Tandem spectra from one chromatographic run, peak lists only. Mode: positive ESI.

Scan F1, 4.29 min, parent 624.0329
393.9694;3, 455.9865;3, 475.9918;4, 477.9885;6
540.0046;12, 558.0151;5, 622.0283;100

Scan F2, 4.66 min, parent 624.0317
393.9691;3, 455.9858;3, 477.9878;6, 540.0046;13
558.0169;4, 622.0283;100

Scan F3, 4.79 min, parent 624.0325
393.9696;5, 455.9851;3, 477.9882;6, 540.0054;12
558.0157;4, 622.0287;100

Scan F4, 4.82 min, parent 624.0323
393.9703;4, 455.9873;3, 475.9919;3, 477.9881;6
540.0052;14, 558.0159;5, 622.0286;100

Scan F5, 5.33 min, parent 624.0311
393.9690;4, 455.9865;4, 475.9919;4, 477.9882;5
540.0053;14, 558.0151;5, 622.0288;100

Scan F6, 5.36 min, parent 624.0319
393.9700;4, 455.9873;3, 475.9936;3, 477.9884;7
540.0051;13, 558.0145;4, 622.0289;100

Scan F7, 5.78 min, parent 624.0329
393.9698;4, 413.9755;3, 455.9870;4, 475.9935;3
477.9876;7, 540.0047;16, 558.0139;5, 622.0286;100

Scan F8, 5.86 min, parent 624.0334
393.9708;3, 475.9922;4, 477.9881;5, 540.0048;13
558.0151;5, 622.0286;100

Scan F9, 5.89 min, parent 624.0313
393.9688;3, 477.9891;5, 540.0055;12, 558.0161;5
622.0288;100

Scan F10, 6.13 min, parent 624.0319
393.9691;4, 455.9872;4, 475.9930;3, 477.9880;6
540.0046;14, 558.0143;6, 622.0284;100

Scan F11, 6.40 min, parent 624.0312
393.9702;4, 455.9854;4, 475.9935;4, 477.9873;5
540.0049;15, 558.0151;5, 622.0286;100

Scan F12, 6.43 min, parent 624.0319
393.9705;4, 475.9922;4, 477.9879;5, 540.0045;13
558.0151;4, 622.0292;100

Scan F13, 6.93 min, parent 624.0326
393.9693;5, 477.9879;6, 540.0052;14, 558.0160;5
622.0289;100

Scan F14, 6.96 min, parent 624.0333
393.9693;4, 415.9710;3, 475.9919;4, 477.9880;7
540.0056;15, 558.0163;5, 622.0291;100

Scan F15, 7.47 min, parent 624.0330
393.9700;5, 455.9858;3, 475.9910;4, 477.9873;7
540.0053;13, 558.0142;5, 622.0294;100

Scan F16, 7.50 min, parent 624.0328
393.9693;3, 455.9861;3, 475.9925;4, 477.9881;6
540.0046;13, 558.0154;4, 622.0292;100

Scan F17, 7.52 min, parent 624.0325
393.9691;4, 455.9872;3, 475.9926;4, 477.9878;6
540.0046;15, 558.0153;5, 622.0290;100, 624.0336;4

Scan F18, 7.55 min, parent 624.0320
393.9692;4, 455.9858;3, 475.9931;3, 477.9879;5
540.0055;14, 558.0144;5, 622.0291;100

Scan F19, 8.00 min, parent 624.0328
393.9706;4, 455.9850;3, 475.9920;3, 477.9887;6
540.0056;12, 558.0148;5, 622.0286;100, 624.0328;3

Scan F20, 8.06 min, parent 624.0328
393.9691;5, 455.9871;3, 475.9909;4, 477.9867;7
540.0056;14, 558.0149;5, 622.0287;100, 624.0330;3

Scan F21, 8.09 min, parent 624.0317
393.9691;4, 475.9937;4, 477.9874;6, 540.0045;13
558.0155;5, 622.0286;100

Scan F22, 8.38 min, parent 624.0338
393.9704;3, 455.9847;4, 475.9937;4, 477.9889;7
540.0057;15, 558.0167;6, 622.0287;100, 624.0317;4

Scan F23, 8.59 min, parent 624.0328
393.9690;4, 455.9854;3, 475.9932;3, 477.9884;5
540.0043;15, 558.0142;5, 622.0287;100

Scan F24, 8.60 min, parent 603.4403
155.9907;7, 178.8791;7, 185.1298;9, 196.9394;7
220.9471;10, 229.8728;10, 251.0907;7, 292.1115;7
332.9620;10, 338.8968;8, 350.8044;8, 366.0067;7
370.7450;7, 375.0941;8, 376.9790;7, 394.9966;9
436.9182;10, 438.1989;8, 446.6907;10, 461.7762;14
464.3940;8, 465.6843;7, 472.6981;8, 477.9809;7
481.4028;8, 543.3636;7, 592.6978;9, 603.4391;100

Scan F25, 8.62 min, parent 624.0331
393.9702;3, 475.9915;4, 477.9883;5, 540.0043;14
558.0157;4, 622.0286;100

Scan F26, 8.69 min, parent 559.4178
158.9640;7, 162.0590;9, 163.9039;11, 194.9500;7
201.0529;7, 215.9090;9, 299.8950;7, 322.7801;7
333.0346;10, 342.1320;8, 346.7915;7, 355.1740;8
365.0642;10, 367.9144;8, 373.7672;8, 403.6799;8
417.1333;11, 417.3647;10, 431.9425;9, 432.0912;10
448.0319;8, 462.7635;8, 473.8658;7, 486.8349;10
492.5532;11, 499.6592;10, 515.2233;10, 559.4154;100

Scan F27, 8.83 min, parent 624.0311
393.9700;4, 455.9879;3, 475.9915;4, 477.9878;6
540.0057;14, 558.0158;5, 622.0284;100

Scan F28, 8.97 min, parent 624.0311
393.9701;4, 477.9887;4, 540.0052;15, 558.0156;5
622.0286;100

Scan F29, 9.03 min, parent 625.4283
331.9514;3, 351.9570;5, 393.9660;4, 413.9699;3
475.9886;8, 477.9835;7, 540.0004;14, 541.0022;6
558.0074;7, 622.0240;100, 623.0262;31

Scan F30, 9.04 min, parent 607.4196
113.9773;43, 123.9969;17, 127.9925;23, 129.9702;37
131.9845;21, 138.0115;18, 141.9701;21, 142.0068;27
152.0000;16, 155.9884;16, 159.9798;27, 169.9999;39
171.0023;20, 173.9954;23, 184.0130;43, 188.0109;37
198.0316;44, 202.0291;41, 239.0658;16, 254.0955;20
308.1632;16, 310.1563;100, 311.1647;52, 327.1628;25
329.1730;51, 346.1897;17, 347.1841;26, 348.1889;25

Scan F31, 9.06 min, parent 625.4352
393.9693;5, 413.9784;4, 415.9725;3, 455.9890;3
475.9915;4, 477.9888;6, 540.0050;15, 541.0087;4
558.0159;5, 622.0292;100, 623.0318;38

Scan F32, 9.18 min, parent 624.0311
393.9703;4, 455.9872;4, 475.9927;4, 477.9871;6
540.0052;13, 558.0152;5, 622.0287;100

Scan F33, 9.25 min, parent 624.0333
331.9527;3, 393.9692;4, 455.9872;4, 475.9920;5
477.9881;7, 540.0042;13, 558.0154;5, 622.0288;100

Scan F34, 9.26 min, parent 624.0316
393.9702;3, 475.9925;4, 477.9876;6, 540.0042;16
558.0156;5, 622.0295;100, 624.0323;3

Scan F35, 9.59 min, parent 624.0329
393.9705;4, 475.9914;4, 477.9887;5, 540.0051;11
558.0153;5, 622.0286;100

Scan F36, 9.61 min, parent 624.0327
455.9870;4, 475.9919;4, 477.9874;5, 540.0056;14
558.0150;5, 622.0293;100

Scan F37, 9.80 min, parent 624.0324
393.9694;4, 475.9906;3, 477.9896;5, 540.0053;12
558.0165;5, 622.0289;100

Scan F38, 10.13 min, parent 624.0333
455.9866;4, 477.9902;5, 540.0056;15, 558.0157;6
622.0283;100

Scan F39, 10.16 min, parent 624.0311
393.9690;4, 475.9912;4, 477.9883;6, 540.0043;13
558.0137;5, 622.0288;100

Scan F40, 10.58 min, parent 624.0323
393.9689;4, 475.9948;4, 477.9885;5, 540.0048;15
558.0150;5, 622.0290;100, 624.0336;3

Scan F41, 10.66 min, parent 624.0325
393.9698;5, 413.9749;3, 455.9856;4, 475.9916;5
477.9878;6, 540.0054;15, 558.0148;5, 622.0288;100
624.0331;3

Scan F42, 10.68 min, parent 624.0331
393.9710;3, 455.9874;3, 475.9900;4, 477.9898;6
540.0049;13, 558.0161;4, 622.0289;100, 624.0337;3

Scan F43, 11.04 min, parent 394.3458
115.9646;9, 130.9991;15, 134.0961;30, 145.0212;10
153.0178;10, 154.9978;19, 155.0289;10, 164.0336;10
170.9931;22, 174.9920;9, 175.9983;12, 184.9838;14
186.9996;10, 189.0047;14, 197.0621;9, 200.9944;10
209.0811;11, 239.0635;15, 244.0941;9, 287.1960;9
291.1338;8, 304.2340;10, 308.1540;9, 313.1720;11
316.7940;9, 328.1766;9, 392.3423;10, 394.3466;100

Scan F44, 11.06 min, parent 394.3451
106.0637;8, 126.9680;11, 131.0280;9, 134.0978;30
141.0206;8, 146.9932;9, 147.0110;9, 156.9795;9
158.9934;12, 167.0335;10, 170.9946;12, 173.0108;8
176.9841;12, 184.9865;13, 185.0096;15, 187.0269;15
189.0035;12, 199.0230;11, 201.0147;10, 209.0829;8
211.0270;8, 230.8563;8, 233.9016;9, 241.7612;8
279.1150;8, 322.2571;9, 367.1978;9, 394.3458;100

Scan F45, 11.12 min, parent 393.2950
74.9668;38, 131.0031;53, 134.0961;63, 135.0794;31
143.0026;25, 149.0255;100, 157.0156;29, 170.9932;28
173.0108;78, 174.9921;71, 184.9433;24, 184.9826;40
185.0259;37, 191.0480;40, 195.0693;28, 227.0667;27
259.1260;27, 260.8408;25, 283.9846;28, 286.2300;29
308.2169;25, 311.8884;25, 313.1698;24, 314.1624;25
331.2667;34, 346.1957;25, 354.9455;25, 386.0759;28

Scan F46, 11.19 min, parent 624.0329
393.9714;4, 455.9890;3, 475.9924;4, 477.9892;7
540.0053;16, 558.0139;5, 622.0287;100

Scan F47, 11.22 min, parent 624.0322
393.9694;4, 413.9762;3, 455.9867;3, 475.9931;4
477.9880;8, 540.0052;15, 541.0064;3, 558.0146;5
622.0286;100

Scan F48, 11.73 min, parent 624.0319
393.9703;4, 455.9877;4, 475.9950;5, 477.9888;7
540.0054;15, 558.0151;5, 622.0291;100

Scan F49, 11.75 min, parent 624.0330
393.9694;5, 413.9777;3, 455.9857;4, 475.9923;4
477.9884;8, 540.0049;15, 558.0166;5, 622.0291;100

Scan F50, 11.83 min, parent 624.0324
393.9690;4, 475.9919;4, 477.9879;9, 540.0058;15
558.0154;5, 622.0286;100

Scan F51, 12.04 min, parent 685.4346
143.9055;10, 146.9160;15, 158.9677;12, 220.1116;10
242.8454;11, 242.8782;16, 243.0486;11, 269.1075;11
278.8463;12, 329.9654;10, 343.2284;14, 357.1470;12
358.9336;12, 398.9490;11, 399.0403;9, 407.1978;10
417.3767;10, 418.2421;11, 449.1347;9, 463.1952;12
485.1301;16, 565.6049;12, 565.9358;13, 589.5321;11
631.9940;9, 637.5078;9, 665.4514;9, 685.4357;100

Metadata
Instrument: maXis
Sample: method: organic extract, maXis; run type: blank
Data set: Human dataset
